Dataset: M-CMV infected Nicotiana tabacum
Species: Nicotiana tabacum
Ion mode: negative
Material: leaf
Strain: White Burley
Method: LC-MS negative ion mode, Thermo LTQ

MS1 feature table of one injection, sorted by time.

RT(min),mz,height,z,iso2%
5.46,485.3,2.3e4,1,-
5.46,242.3,1.7e4,-,-
5.46,550.7,7.2e3,1,-
5.47,253.3,4.8e4,-,-
5.47,751.4,3.4e4,1,17
5.47,653.5,1.1e4,-,-
5.47,92.2,8.6e3,-,-
5.47,262.3,7.2e3,-,-
5.48,935.4,7.2e4,1,-
5.48,433.4,2.6e4,1,-
5.48,271.4,2.1e4,1,-
5.48,507.4,1.2e4,1,-
5.48,269.3,1.4e4,1,-
5.48,926.6,7.5e3,1,29
5.49,481.4,1.4e5,1,7
5.49,241.2,5.4e4,-,-
5.49,775.3,1.4e4,1,-
5.50,951.4,7.3e3,-,-
5.50,400.3,6.5e3,-,-
5.50,339.3,1.1e5,1,8
5.50,279.3,9.8e4,1,-
5.50,401.0,3.6e4,1,-
5.50,291.3,1.1e4,-,-
5.50,248.3,8.5e3,-,-
5.50,671.0,6.7e3,1,-
5.51,675.4,6.5e4,1,-
5.51,555.5,9.2e3,-,-
5.52,205.2,5.2e4,1,-
5.52,95.0,8.4e3,-,-
5.53,485.5,9.5e3,1,-
5.53,652.8,7.2e3,-,-
5.53,712.6,3.4e4,1,28
5.53,887.2,3.1e4,1,21
5.53,748.8,2.5e4,1,-
5.53,571.4,1.6e4,-,-
5.53,611.1,1.2e4,-,-
5.53,392.9,9.3e3,1,-
5.53,773.6,8.3e3,1,-
5.53,397.4,8.3e3,-,-
5.53,321.4,6.4e3,-,-
5.53,765.7,6.0e3,-,-
5.54,305.2,6.0e5,1,3
5.54,331.4,3.4e5,1,8
5.54,915.5,6.3e4,-,-
5.54,645.8,2.3e4,-,-
5.54,406.6,1.5e4,1,-
5.54,861.2,1.3e4,-,-
5.54,267.3,9.9e3,1,-
5.54,287.4,8.7e3,-,-
5.54,612.2,8.3e3,-,-
5.54,610.5,6.4e3,-,-
5.55,483.4,3.2e4,1,-
5.55,411.8,2.6e4,-,-
5.55,409.4,1.4e4,-,-
5.55,925.6,1.4e4,-,-
5.55,723.6,1.3e4,1,19
5.55,489.3,1.1e4,1,-
5.55,847.4,8.3e3,1,-
5.55,461.5,8.3e3,1,-
5.55,675.4,9.9e4,1,10
5.55,747.5,2.7e4,-,-
5.55,286.6,1.9e4,-,-
5.55,697.5,7.9e3,1,-
5.55,381.4,7.2e3,1,-
5.57,106.8,1.9e4,-,-
5.57,301.3,1.3e4,-,-
5.58,255.3,1.3e6,1,2
5.58,473.5,4.3e5,1,7
5.58,534.8,1.6e5,1,-
5.58,511.1,2.0e4,-,-
5.58,918.5,1.7e4,1,-
5.58,396.4,1.3e4,-,-
5.58,917.5,1.2e4,-,-
5.58,803.9,8.0e3,-,-
5.58,510.4,6.6e3,-,-
5.58,846.9,6.6e3,-,-
5.58,683.6,6.5e3,-,-
5.58,876.8,6.1e3,-,-
5.58,877.7,6.0e3,1,-
5.58,805.7,7.3e3,-,-
5.60,916.5,3.1e4,-,-
5.60,747.7,2.7e4,-,-
5.60,513.3,2.6e4,1,-
5.60,953.5,1.9e4,1,-
5.60,886.6,9.9e3,-,-
5.60,495.5,1.2e4,1,-
5.60,749.6,1.0e4,-,-
5.60,352.5,8.7e3,-,-
5.60,106.2,6.2e3,-,-
5.61,952.8,6.6e3,-,-
5.61,592.2,6.4e3,1,-
5.62,281.4,3.6e5,1,-
5.62,184.1,1.3e4,-,-
5.63,677.4,1.1e4,-,-
5.63,254.6,6.7e3,-,-
5.64,831.7,6.1e4,1,-
5.64,513.2,3.0e4,1,-
5.64,269.4,2.3e4,1,-
5.64,443.4,1.3e4,-,-
5.64,862.1,1.1e4,-,-
